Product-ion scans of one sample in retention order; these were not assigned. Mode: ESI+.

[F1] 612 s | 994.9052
994.9103 12
991.7804 7
991.7032 7
968.6855 5
860.6749 6
855.8206 8
796.7933 5
527.8090 5
524.6047 11
523.6707 7
523.5992 43
522.5964 100
522.1417 6
469.9340 6
456.8437 6
430.9120 6
426.2733 6
362.9335 10
361.1940 5
321.8579 5
226.9520 15
164.9228 5

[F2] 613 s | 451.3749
451.3759 100
448.3514 1
431.2728 1
429.2983 1
422.3219 2
414.2602 3
413.2659 12
405.8621 1
391.9877 2
385.1781 3
376.8852 2
371.1779 1
353.8719 2
341.2332 1
320.8697 1
313.1074 1
301.1809 1
260.8182 2
255.0434 1
229.2433 2
190.9614 2
178.9126 2

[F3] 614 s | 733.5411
733.5414 100
731.9524 6
731.4722 9
731.1558 6
663.8071 5
616.8792 6
531.2203 5
496.5584 6
444.8736 7
430.9039 6
409.1158 5
402.2941 5
362.9288 9
285.2357 5
272.9233 7
268.9535 8
242.9242 8
227.9615 6
226.9500 12
216.1548 6
179.0644 5
158.9668 9

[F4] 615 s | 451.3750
451.3756 100
449.3441 4
449.1866 4
430.1604 4
428.6718 6
427.3749 4
416.4171 3
413.2629 11
402.8290 5
389.1797 3
371.2201 3
366.8851 3
363.9523 3
315.1776 3
314.8386 4
314.0446 4
259.0248 3
256.2633 4
228.2270 6
217.1917 3
200.2000 3
158.9594 3

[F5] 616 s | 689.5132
689.5147 100
687.3187 7
686.4437 8
668.1241 18
658.4093 7
656.5214 9
647.7354 7
626.5794 7
621.4055 13
539.0643 8
488.8860 10
456.8308 7
420.8887 7
402.7892 7
380.9175 8
376.8350 7
313.2764 7
243.1693 7
230.9306 7
200.9478 7
123.1426 7
95.0836 7

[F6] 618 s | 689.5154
689.5167 100
687.3687 6
686.9689 7
686.4409 12
667.7857 14
623.4117 12
621.4187 14
608.6283 8
481.5350 6
380.1914 6
362.9260 8
357.1585 6
348.2493 6
307.1465 7
287.1815 7
280.9801 7
269.1786 6
264.8766 6
262.9177 6
203.1842 6
200.9496 6
149.0216 6

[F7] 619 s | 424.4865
424.4882 100
405.2484 24
379.8229 24
356.2603 24
257.9626 22
154.0232 25

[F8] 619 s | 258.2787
258.2791 100
256.2999 17
256.2635 15
256.1015 11
233.0531 12
232.7606 12
190.9037 9
189.1672 12
170.1071 9
152.9481 7
152.1128 10
128.0734 10
119.0870 13

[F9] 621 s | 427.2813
427.2824 100
425.4875 11
424.7711 2
424.4847 9
424.2750 2
422.3017 3
375.1567 2
369.1873 2
362.9300 3
358.4386 2
358.1523 2
336.0702 2
301.1352 2
294.2183 2
288.9213 3
277.1509 2
275.8902 2
226.9521 18
158.9645 2
110.1036 2
109.1016 2
73.0644 2

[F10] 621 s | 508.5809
508.5821 100
506.5529 5
506.5142 4
506.4023 3
505.3222 4
442.8741 5
427.3596 4
427.2848 7
388.8582 4
371.1671 4
338.7494 3
335.3810 4
306.8906 7
302.1799 4
282.2761 4
271.3183 3
270.3326 3
261.0081 5
259.1211 3
256.2976 4
226.9523 7
218.8784 5

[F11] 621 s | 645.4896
645.4910 100
642.9125 7
641.5919 8
628.2844 8
625.4296 8
579.5204 8
565.1674 7
557.2666 9
506.3127 7
442.8766 19
439.8015 9
430.9121 10
427.2806 9
389.2677 7
371.1590 7
362.9326 8
320.8663 9
306.8853 8
297.3291 7
226.9512 9
158.9606 9
142.9392 8

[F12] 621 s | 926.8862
924.7182 10
924.0096 16
923.0107 66
922.0052 19
791.9980 7
790.0015 16
677.9711 9
547.4734 7
524.8281 7
524.6010 8
523.5974 33
522.5956 100
520.5652 10
480.5404 12
458.4871 8
283.1259 8
252.2610 7
226.9513 15
210.0202 7
200.9498 12
158.9646 11
135.1174 8

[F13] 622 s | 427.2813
427.2816 100
425.7516 1
425.4905 3
425.2733 2
424.4872 5
412.9605 2
385.7289 1
385.2411 1
368.1249 1
362.9241 1
357.1487 2
343.8075 1
315.1706 1
294.9308 2
292.7726 1
292.0618 1
260.0026 1
247.0541 1
226.9518 13
181.0751 1
177.1125 1
171.2015 1

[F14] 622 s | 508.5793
508.5806 100
506.5075 3
506.2944 3
505.5514 3
499.3425 4
471.7992 3
450.2832 4
447.8206 3
439.1445 4
427.2745 4
425.3575 3
377.3528 3
348.9367 3
324.8026 3
323.2122 3
306.8920 5
284.3357 4
281.2371 4
271.1542 3
256.3002 6
191.1126 4
142.9391 4

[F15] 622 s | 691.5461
691.5486 100
689.5115 17
689.3945 9
687.5064 8
668.1094 10
667.7810 9
667.4573 14
622.4009 7
621.4066 23
620.9038 8
559.1185 7
480.5462 10
413.2922 7
343.2026 7
252.8712 7
237.2203 7
217.1066 7
216.9207 8
174.1510 8
160.9628 7
158.9645 9
144.9350 7

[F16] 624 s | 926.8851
924.0102 26
923.0092 69
922.0040 28
865.5795 8
860.5079 8
843.5505 9
790.9955 18
789.9937 8
657.8680 8
647.1175 8
524.5996 12
523.5999 60
522.5933 100
434.2891 8
403.4763 8
388.8658 8
362.9404 8
342.1602 10
336.9329 9
243.9518 9
226.9498 18
158.9594 9

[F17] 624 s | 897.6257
897.6271 61
894.7261 9
832.0770 8
622.4071 12
587.6584 9
566.9019 9
520.5921 8
508.5863 10
496.5682 14
495.5661 32
495.2603 10
494.5644 100
483.3403 8
428.2935 8
423.4676 8
324.1430 8
270.9839 9
252.8807 9
249.1259 8
227.9645 9
226.9516 32
183.1347 10

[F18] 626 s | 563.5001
563.5003 100
561.8650 9
560.5055 13
560.3225 7
532.8633 8
431.9128 8
430.9138 35
429.3023 9
428.3092 6
427.2863 28
426.1540 7
424.8876 7
363.9218 6
362.9261 47
294.9376 42
282.2758 7
254.2527 7
235.1377 7
226.9505 44
158.9633 18
157.1008 8
133.0894 9

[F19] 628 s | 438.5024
438.5035 100
436.2568 4
435.4841 5
422.2481 3
418.3399 3
399.1828 4
392.2082 4
382.2661 4
381.2552 3
371.1598 8
370.1166 4
369.1716 4
357.1660 3
329.2437 4
324.8762 4
315.0080 3
302.1001 4
301.1780 7
260.1052 3
259.1113 4
208.1382 4
175.0924 5

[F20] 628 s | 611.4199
611.4238 100
609.7579 9
609.4607 17
596.5143 7
576.8724 9
567.4446 7
544.4367 6
475.2372 7
428.2680 7
404.9084 6
389.1286 7
388.8438 7
362.9847 10
336.9751 7
336.9203 12
255.2531 8
255.2309 8
239.2350 9
230.0694 8
226.9559 10
222.2205 7
200.9427 9

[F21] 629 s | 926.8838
924.0248 22
923.6605 8
923.1082 13
923.0052 72
922.0065 27
826.7756 7
787.8618 8
691.5506 9
678.9915 7
634.8626 8
524.6057 8
523.5970 58
522.5936 100
516.8982 9
498.9007 8
494.7329 7
479.7551 8
454.9399 8
362.9240 7
312.8506 8
226.9542 19
175.9597 9

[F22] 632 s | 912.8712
910.7189 5
910.6385 5
909.6521 12
842.4951 6
840.5031 5
777.1134 6
523.5926 7
522.6179 6
522.5848 7
508.5820 8
496.5697 16
495.5666 48
494.5640 100
494.5074 6
478.2353 5
430.9119 8
427.2811 6
426.0308 6
301.1774 6
294.9353 8
226.9535 16
132.1087 6

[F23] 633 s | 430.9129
429.3662 5
429.3159 12
428.2876 15
428.2335 7
397.1063 7
393.3796 7
362.9577 7
309.2705 6
294.9476 6
243.1940 6
226.9519 100
224.9341 6
207.1404 6
184.8893 8
158.9659 15
64.8952 10

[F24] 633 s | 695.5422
695.5406 100
693.4476 7
671.7001 6
628.5184 6
623.4352 7
621.4096 6
581.8168 6
572.4709 6
493.1233 8
480.5139 6
441.3051 6
438.5126 6
417.2946 6
352.9029 6
323.2265 6
289.9263 6
284.2720 8
280.2035 8
277.1925 16
228.9571 6
224.8894 6
133.9862 8

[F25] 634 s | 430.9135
429.3178 18
428.2825 27
410.7514 4
383.1849 6
367.0604 5
360.2678 5
320.8660 9
312.3050 5
311.2949 4
279.2549 5
250.8781 6
246.2228 5
227.9529 9
226.9512 100
219.0401 5
215.1261 5
206.1306 4
184.8888 8
158.9635 21
138.1573 4
98.1327 5
89.9714 4

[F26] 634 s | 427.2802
427.2816 100
425.4873 11
425.3561 22
424.4807 24
424.4534 18
386.1745 8
385.2288 9
384.1945 7
357.1452 9
327.2097 8
317.9782 7
289.9500 9
288.9225 8
250.7239 7
249.9243 7
228.2320 8
226.9497 71
208.9112 9
188.9975 8
160.9905 8
158.9624 14
135.0525 14

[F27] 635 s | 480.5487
480.5488 100
477.5046 2
477.4177 2
477.3111 2
449.7093 3
443.3000 4
442.2992 20
441.2971 63
440.2730 4
439.2790 7
437.3676 2
381.1817 2
355.2171 2
342.9190 3
329.9586 2
329.2613 3
277.9133 2
274.2399 2
242.2903 3
229.1499 2
226.9523 4
184.8866 3

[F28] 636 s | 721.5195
721.5217 100
719.8171 14
719.4963 9
718.8861 10
718.8154 16
718.4966 9
634.9055 8
624.3152 11
584.8755 9
554.7513 9
548.4841 9
523.4476 9
494.5651 14
443.6532 8
437.2178 9
436.7976 10
378.8953 15
375.2067 8
287.1566 10
200.9525 10
199.0894 9
197.8056 12

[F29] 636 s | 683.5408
683.5413 100
673.4757 9
612.9219 6
598.4116 6
578.8396 6
554.8638 7
547.3336 6
482.5271 5
453.9518 7
420.8878 6
360.0981 5
322.8690 6
320.8698 8
297.3153 6
294.9306 5
271.0724 6
264.1389 7
263.1239 9
227.9826 7
226.9498 11
185.8864 6
175.1057 5

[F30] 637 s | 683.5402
683.5431 100
681.5819 5
680.5166 5
680.4135 8
634.3040 4
619.5215 4
601.2335 5
592.7202 5
562.9507 5
498.9026 5
495.3133 6
481.8804 5
375.2029 4
346.7880 5
331.9714 5
283.2630 4
281.1571 4
263.1255 7
256.9347 4
242.9181 4
218.9225 4
208.9458 5

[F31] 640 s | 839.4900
839.4883 100
837.6816 10
837.5612 18
754.5585 10
702.8619 19
664.5511 9
634.8734 11
584.2495 14
583.2507 38
566.8843 30
555.2153 8
498.9799 9
441.2951 9
430.9104 16
424.4946 12
421.3309 8
362.9213 16
270.9854 9
226.9497 43
216.9250 8
201.9666 9
158.9653 21

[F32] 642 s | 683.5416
683.5410 100
681.5608 2
680.9167 2
680.1277 2
667.4727 2
664.4378 2
661.3791 2
657.6027 2
642.3175 2
577.9020 2
521.4913 3
494.5664 2
346.7878 2
333.2850 2
331.1559 2
263.1266 3
226.9497 3
190.9366 2
130.0832 2
113.0779 2
111.1165 2
109.0287 2

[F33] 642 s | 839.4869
839.4897 100
837.5533 11
823.6661 13
702.8649 23
635.4133 14
634.8821 23
584.2914 13
584.2498 13
583.2482 30
567.8936 11
566.8843 37
555.2809 14
498.9012 13
441.2935 18
430.9030 27
424.4979 14
362.9270 15
294.9387 11
271.0014 11
257.0048 11
226.9504 67
158.9619 18

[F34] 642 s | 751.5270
751.5300 13
749.5008 9
747.8481 13
712.3825 13
711.3757 18
710.3801 28
709.3763 51
705.5301 14
685.5435 16
684.5438 26
683.5384 100
617.1906 9
524.8186 9
496.5982 9
495.2865 8
441.2926 17
333.1615 8
329.2070 8
316.2171 8
228.9661 10
226.9548 8
158.9619 16

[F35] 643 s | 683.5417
683.5424 100
681.5233 2
681.4327 1
681.2288 1
613.8909 1
550.9429 1
545.0223 1
522.9743 1
480.8021 1
457.2947 1
441.2959 1
438.5254 1
430.9232 1
331.2394 1
267.1558 1
264.1248 1
263.1261 2
226.9510 1
186.1226 1
175.7831 1
137.0976 1
112.0730 1

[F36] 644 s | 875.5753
873.6757 9
872.6982 6
808.4323 6
710.4545 6
619.3928 7
566.8871 7
548.7778 7
459.2721 19
458.2729 18
457.2711 100
455.3011 14
442.2960 11
441.2914 24
430.9043 8
362.9212 15
354.9884 6
320.8627 10
297.2810 7
266.9699 6
231.1000 6
226.9485 23
201.1811 6

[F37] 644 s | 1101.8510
1075.4045 9
1060.4155 7
1033.6621 8
1031.6094 7
969.0883 7
935.7127 8
696.8203 9
689.3932 8
687.4363 8
685.5497 18
685.4348 21
684.5444 32
683.5444 100
682.8762 7
663.4799 7
641.4608 8
488.7762 9
441.2917 23
438.5004 9
350.8576 8
242.9336 7
226.9454 7

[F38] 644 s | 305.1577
305.1588 100
303.1806 4
303.1387 6
281.8918 5
265.8787 4
242.8717 7
239.0723 4
238.9123 5
235.1306 9
200.8652 6
172.9899 5
172.0985 5
162.1593 5
157.8501 5
137.0884 6
124.1207 5
124.0875 5

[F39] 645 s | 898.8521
896.6958 18
896.6073 9
851.3486 9
735.1437 9
734.7985 13
643.1254 9
571.8909 10
494.5615 17
485.2458 11
483.5290 10
482.5326 24
481.5544 47
480.5488 100
441.2993 12
434.6800 9
356.8958 9
328.9403 9
266.9635 9
252.8810 11
243.9436 9
226.9495 32
215.1644 10

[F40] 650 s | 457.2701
457.2725 41
455.3127 100
454.9152 7
454.6521 8
438.2216 7
413.2523 6
393.2105 6
371.9609 6
371.3625 7
353.4045 7
324.9824 7
321.8678 5
307.8972 8
306.8924 5
306.7565 6
255.9375 7
253.8820 6
252.8721 9
184.8863 12
175.0137 7
158.9647 6
103.0380 7

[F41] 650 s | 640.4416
640.4418 100
638.6078 7
638.5616 6
638.4333 7
637.9711 9
636.6622 7
575.3940 6
556.8771 8
501.2170 9
441.2880 7
437.1641 7
371.2551 8
336.9318 7
331.2071 7
330.7365 8
301.1744 7
284.2724 7
283.2661 7
226.9527 12
223.0938 8
222.1200 9
158.9747 10

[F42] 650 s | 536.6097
536.6091 100
534.3308 7
533.5580 7
533.3604 7
521.5932 7
518.5563 7
504.2912 7
495.3199 7
489.7978 11
472.8075 8
471.8015 8
456.3169 7
453.7912 21
441.2990 26
438.5215 10
325.1761 9
284.3098 9
270.3164 7
257.2540 10
233.7973 7
226.9520 14
166.0878 7

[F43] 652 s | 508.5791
508.5811 100
507.0567 2
506.5504 3
504.4462 2
492.5631 3
475.8022 2
471.8059 2
462.4030 2
461.8469 2
442.3010 11
442.1427 3
441.2976 98
402.9056 2
385.6514 3
362.9227 2
343.1921 2
329.2509 2
305.8685 3
268.2918 4
226.9485 2
181.1209 2
112.1237 3

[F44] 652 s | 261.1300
261.1302 100
259.0751 5
244.1077 6
243.8870 7
190.9809 6
178.9901 6
127.0353 8

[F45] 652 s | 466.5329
466.5361 100
464.5192 11
463.9576 6
463.7743 8
420.3170 7
419.3058 6
398.2260 6
387.2553 7
383.9807 6
350.8133 8
331.0044 10
277.1743 10
275.1703 6
265.9080 9
226.9514 8
214.2489 7
158.9607 9
150.0536 8
149.0280 11
130.0290 8
127.1519 7

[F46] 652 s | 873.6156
873.6214 10
566.8990 16
459.2777 10
458.2736 10
457.3224 15
457.2703 19
456.3127 49
455.3120 100
454.6649 8
453.2961 15
452.5161 9
443.3053 8
442.3015 28
441.2950 95
439.5012 11
438.5021 20
430.9156 10
329.1727 10
315.1610 8
226.9531 20
184.8842 10
158.9611 9

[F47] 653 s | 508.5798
508.5806 100
506.6134 2
506.5607 6
506.5223 3
506.4424 2
505.5211 2
505.4642 3
505.4205 2
443.2989 3
442.2992 13
441.2986 47
439.1528 3
388.8548 2
375.2151 2
306.8919 2
302.1907 2
256.2625 2
249.1452 2
233.1103 2
226.9515 3
201.8085 2
158.9642 2

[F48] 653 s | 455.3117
455.3129 100
453.5175 8
453.2954 18
453.2109 7
452.5172 29
452.3593 6
452.3260 7
449.2755 6
409.2052 6
393.1989 8
387.1732 8
386.2262 7
371.1672 6
329.1896 10
329.1644 6
320.8672 5
315.1548 12
306.8996 7
160.9808 9

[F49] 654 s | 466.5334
466.5354 100
464.5063 13
464.3064 7
430.9103 6
427.2788 7
420.3213 7
419.3101 7
401.1701 8
399.2115 7
351.1265 6
301.2022 6
289.2936 8
284.8231 10
271.3252 8
219.7657 9
206.9690 7
193.0463 6
129.9950 8

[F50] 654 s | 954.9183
906.9400 5
851.7733 5
720.9429 5
685.5891 5
673.8042 6
624.4156 5
537.6046 5
536.6166 7
534.5977 5
532.4282 4
524.6004 13
523.5974 35
522.5970 100
522.1029 5
494.5615 5
455.3252 6
441.2806 7
430.9102 8
407.1387 4
383.3182 4
316.1647 5
226.9505 11

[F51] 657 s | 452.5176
452.5198 100
441.9907 13
411.4093 11
391.2357 16
385.1821 22
355.8737 15
354.3362 13
315.9024 10
315.1599 12
297.9263 14
268.8491 12
265.8947 11
178.9872 11
175.0161 13

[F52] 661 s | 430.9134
429.3171 7
428.3795 7
415.2486 6
388.8463 6
312.2981 7
294.9350 13
293.2189 7
275.1678 8
252.8741 8
227.9555 7
226.9515 100
226.0069 6
167.0383 7
165.0890 7
158.9664 16
149.0230 21
142.1670 7
128.1568 8
127.1473 7
121.0297 8
114.8603 6
87.0417 6

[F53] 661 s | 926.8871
923.0173 9
922.0010 2
508.5794 3
497.5702 3
496.5762 11
495.5677 47
494.5654 100
430.9079 3
226.9467 3

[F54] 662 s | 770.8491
768.7709 10
767.5767 10
767.4954 14
668.5170 10
634.9256 10
634.8771 14
566.8886 28
499.9179 10
498.9013 25
489.4939 11
488.8685 10
455.3011 14
430.9138 36
363.9562 10
362.9249 35
337.1079 13
314.2776 20
252.8808 11
226.9520 100
166.1723 10
161.8831 11
158.9660 21

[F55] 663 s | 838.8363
838.8418 17
834.8751 11
772.5716 11
770.8472 10
704.8676 14
702.8650 43
636.4257 10
634.8616 10
605.9022 10
566.8922 18
523.6024 9
498.9080 12
482.2998 9
455.3176 25
430.9130 17
422.8906 9
363.9296 10
362.9245 27
294.9359 13
230.9971 11
226.9523 100
158.9636 18

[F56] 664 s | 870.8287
868.5406 8
839.8963 6
634.8757 8
566.8971 9
522.6011 8
494.6049 7
460.8718 6
456.3165 50
455.3114 100
455.2203 7
442.3002 28
441.2971 85
439.5053 29
438.5020 66
430.9103 14
364.9401 7
362.9148 9
315.1519 6
283.2698 6
243.9488 6
226.9509 24
158.9670 13

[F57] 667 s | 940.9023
770.8527 11
634.8757 21
566.8855 18
547.8870 11
523.6031 38
522.6687 10
522.5960 100
509.5805 14
508.5868 41
506.5716 12
495.8531 10
494.5648 14
456.3187 11
430.9149 32
384.0967 11
378.8964 11
352.8503 11
294.9359 10
278.1817 11
226.9548 39
158.9628 13
67.9406 10

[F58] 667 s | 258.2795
258.2762 100
256.3001 55
256.2637 33
168.0035 72
133.9743 51

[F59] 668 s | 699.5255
699.5286 100
697.4461 10
696.5269 8
686.4995 9
669.4612 9
664.4324 9
585.1717 9
498.9012 21
446.3068 16
445.3028 61
431.9172 12
430.9180 29
420.2019 12
362.9211 35
294.9321 11
283.0017 8
241.0791 9
226.9506 69
217.0919 8
158.9638 13
147.1231 8
90.9764 8

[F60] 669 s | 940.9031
744.6854 8
735.8711 8
635.8931 11
634.8754 12
624.7175 8
601.2866 8
566.8875 13
523.6036 34
522.5983 100
509.5882 23
508.5789 42
506.5700 12
495.5638 10
494.5623 19
455.3083 16
430.9191 13
411.4251 8
362.9322 12
326.9002 8
294.9454 11
226.9513 29
158.9625 28

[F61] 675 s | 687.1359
687.1339 98
685.5571 6
685.4319 100
685.1414 6
684.9887 5
684.6790 7
684.4447 12
683.9709 5
683.4279 6
683.3205 5
681.7297 5
672.8328 5
668.4577 8
633.5549 5
623.4031 7
621.4156 17
597.7084 5
589.6551 5
499.9500 5
447.9032 5
362.9353 5
354.9044 5

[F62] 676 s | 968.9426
854.8085 7
839.4811 7
838.8293 7
770.6890 7
710.2606 6
702.8624 11
634.8845 7
566.8863 7
527.2630 7
524.5995 14
523.6030 29
523.5203 7
522.5950 100
521.5714 8
439.5008 9
438.4985 16
438.3277 7
430.9091 12
362.9262 12
226.9486 40
216.9195 6
203.2147 7

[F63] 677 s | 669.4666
669.4661 100
667.7847 4
667.5621 3
667.4905 4
667.4377 7
666.6998 4
641.4535 3
636.3984 3
536.8809 3
503.3616 3
498.8948 5
474.9020 3
430.9187 6
362.9254 7
334.9718 3
313.1874 3
294.9305 3
283.2641 3
260.8174 3
260.1815 4
226.9507 9
90.9743 3

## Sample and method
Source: Cyanobacteria
Instrument: maXis
Preparation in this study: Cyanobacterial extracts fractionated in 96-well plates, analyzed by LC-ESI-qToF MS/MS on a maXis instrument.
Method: LC-ESI-qToF MS/MS, maXis
Title: Cyanobacteria
